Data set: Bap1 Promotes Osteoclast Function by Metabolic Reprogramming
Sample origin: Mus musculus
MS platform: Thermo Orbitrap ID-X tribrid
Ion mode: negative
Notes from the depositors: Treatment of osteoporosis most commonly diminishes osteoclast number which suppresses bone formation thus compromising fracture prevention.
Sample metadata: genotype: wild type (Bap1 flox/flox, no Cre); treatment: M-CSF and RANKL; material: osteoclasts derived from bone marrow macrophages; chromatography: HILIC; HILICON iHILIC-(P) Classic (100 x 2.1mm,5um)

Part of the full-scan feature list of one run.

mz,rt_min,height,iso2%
260.137,7.14,2.8e4,-
273.157,7.14,1.3e4,-
469.545,7.14,1.3e4,-
126.905,7.14,1.1e4,-
147.030,7.14,8.4e3,-
237.125,7.14,4.2e3,-
261.038,7.14,4.1e3,-
287.147,7.14,2.7e3,-
140.917,7.14,2.4e3,-
173.082,7.14,2.3e3,-
302.147,7.14,2.2e3,-
344.194,7.14,1.7e3,-
83.014,7.14,1.6e3,-
168.050,7.14,1.6e3,-
270.102,7.14,1.5e3,-
130.087,7.18,3.1e4,-
123.902,7.18,2.4e4,-
100.986,7.18,1.6e4,-
76.970,7.18,1.1e4,-
299.172,7.18,1.0e4,-
144.975,7.18,9.8e3,-
82.041,7.18,7.2e3,-
259.141,7.18,5.6e3,-
503.162,7.18,4.9e3,-
346.125,7.18,4.6e3,-
127.897,7.18,4.0e3,-
122.907,7.18,3.5e3,-
202.120,7.18,2.9e3,-
239.140,7.18,2.8e3,-
327.178,7.18,1.9e3,-
330.107,7.18,1.8e3,-
160.025,7.21,4.2e3,-
304.034,7.21,2.9e3,-
260.126,7.21,2.5e3,-
418.206,7.21,1.9e3,-
232.925,7.21,1.7e3,-
116.035,7.24,2.3e4,-
116.928,7.24,1.4e4,-
174.041,7.24,2.7e3,-
467.035,7.24,2.3e3,-
242.176,7.24,2.1e3,-
103.004,7.24,1.8e3,-
388.195,7.24,1.5e3,-
259.023,7.27,3.4e4,-
347.168,7.27,1.5e4,-
121.041,7.27,1.5e4,-
154.947,7.27,1.1e4,-
88.988,7.27,7.8e3,-
114.936,7.27,7.2e3,-
235.954,7.27,5.8e3,-
289.033,7.27,4.6e3,-
168.981,7.27,4.3e3,-
266.088,7.27,4.1e3,-
169.098,7.27,3.1e3,-
398.130,7.27,2.6e3,-
153.030,7.27,2.1e3,-
214.833,7.27,2.1e3,-
234.914,7.27,1.6e3,-
308.099,7.27,1.6e3,-
358.126,7.27,1.5e3,-
100.986,7.30,1.6e4,-
96.977,7.30,1.0e4,-
156.946,7.30,9.9e3,-
294.083,7.30,4.5e3,-
535.035,7.30,4.3e3,-
221.060,7.30,3.5e3,-
530.174,7.30,3.5e3,-
336.051,7.30,3.1e3,-
453.076,7.30,2.7e3,-
212.835,7.30,2.2e3,-
329.123,7.30,2.1e3,-
131.091,7.30,2.0e3,-
140.986,7.30,1.8e3,-
319.162,7.33,2.6e4,-
74.025,7.33,2.4e4,-
91.030,7.33,1.7e4,-
175.036,7.33,9.3e3,-
130.062,7.33,1.9e3,-
118.998,7.36,1.1e4,-
81.046,7.36,3.9e3,-
522.041,7.36,2.2e3,-
282.020,7.40,3.0e4,-
116.035,7.40,2.0e4,-
93.001,7.40,1.5e4,-
587.030,7.40,1.3e4,-
324.037,7.40,4.5e3,-
685.010,7.40,2.7e3,-
283.098,7.40,2.3e3,-
609.014,7.40,2.1e3,-
127.040,7.40,2.1e3,-
148.044,7.40,1.8e3,-
493.205,7.40,1.8e3,-
397.130,7.40,1.5e3,-
116.929,7.43,1.4e4,-
101.024,7.43,1.1e4,-
460.028,7.43,2.8e3,-
649.078,7.43,2.1e3,-
282.085,7.43,1.8e3,-
133.052,7.43,1.7e3,-
107.036,7.43,1.7e3,-
112.052,7.46,2.9e4,-
98.025,7.46,2.6e4,-
121.041,7.46,1.8e4,-
95.980,7.46,1.3e4,-
384.033,7.46,1.2e4,-
469.053,7.46,9.3e3,-
180.522,7.46,7.3e3,-
289.116,7.46,6.5e3,-
157.123,7.46,5.1e3,-
296.123,7.46,4.3e3,-
363.047,7.46,3.6e3,-
285.132,7.46,3.4e3,-
230.126,7.46,2.4e3,-
129.039,7.46,2.3e3,-
196.013,7.46,2.1e3,-
482.010,7.46,1.8e3,-
243.124,7.46,1.7e3,-
111.009,7.49,4.4e3,-
571.332,7.49,1.8e3,-
224.102,7.49,1.6e3,-
88.988,7.52,1.8e4,-
129.019,7.52,1.6e4,-
94.980,7.52,1.2e4,-
124.007,7.55,1.3e4,-
101.024,7.55,1.1e4,-
172.958,7.55,9.6e3,-
270.029,7.55,6.8e3,-
831.457,7.55,2.5e3,-
124.052,7.55,1.7e3,-
186.114,7.55,1.6e3,-
219.563,7.55,1.5e3,-
100.986,7.59,1.7e4,-
126.905,7.59,1.0e4,-
154.965,7.59,8.9e3,-
276.932,7.59,2.5e3,-
536.068,7.59,2.0e3,-
259.023,7.62,4.0e4,-
116.928,7.62,2.2e4,-
93.001,7.62,1.6e4,-
156.946,7.62,1.1e4,-
138.971,7.62,4.2e3,-
241.060,7.62,4.1e3,-
458.031,7.62,3.0e3,-
121.041,7.65,1.5e4,-
155.002,7.65,1.3e4,-
402.995,7.65,1.1e4,-
672.799,7.65,1.1e4,-
586.060,7.65,4.3e3,-
447.063,7.65,2.8e3,-
259.141,7.65,2.5e3,-
138.987,7.65,2.0e3,-
313.004,7.68,2.1e4,-
165.040,7.68,1.6e4,-
288.950,7.68,6.1e3,-
99.926,7.68,5.9e3,-
312.008,7.68,4.9e3,-
390.981,7.68,2.8e3,-
94.993,7.68,2.0e3,-
186.965,7.68,1.9e3,-
736.850,7.68,1.7e3,-
100.986,7.71,1.6e4,-
210.972,7.71,9.3e3,-
275.089,7.71,7.7e3,-
200.965,7.71,4.9e3,-
110.970,7.71,3.8e3,-
171.910,7.71,3.2e3,-
270.939,7.71,2.6e3,-
132.995,7.71,2.4e3,-
287.953,7.71,1.8e3,-
300.040,7.74,6.3e3,-
261.073,7.74,5.9e3,-
88.990,7.74,4.8e3,-
88.990,7.74,2.5e3,-
135.945,7.74,2.1e3,-
262.953,7.77,1.4e4,-
190.036,7.77,1.3e4,-
489.057,7.77,1.1e4,-
146.046,7.77,6.9e3,-
243.062,7.77,5.0e3,-
166.957,7.77,3.4e3,-
209.976,7.77,2.7e3,-
645.586,7.77,2.2e3,-
116.928,7.81,2.4e4,-
99.020,7.81,2.1e4,-
174.957,7.81,1.4e4,-
489.055,7.81,8.9e3,-
468.561,7.81,5.1e3,-
98.967,7.81,3.9e3,-
266.034,7.81,3.4e3,-
117.929,7.81,3.1e3,-
195.906,7.81,2.3e3,-
133.052,7.81,1.6e3,-
118.942,7.84,1.5e4,-
247.057,7.84,4.9e3,-
236.024,7.84,3.4e3,-
203.104,7.84,2.9e3,-
317.099,7.84,2.7e3,-
91.024,7.84,1.8e3,-
194.906,7.87,1.5e4,-
194.937,7.87,3.9e3,-
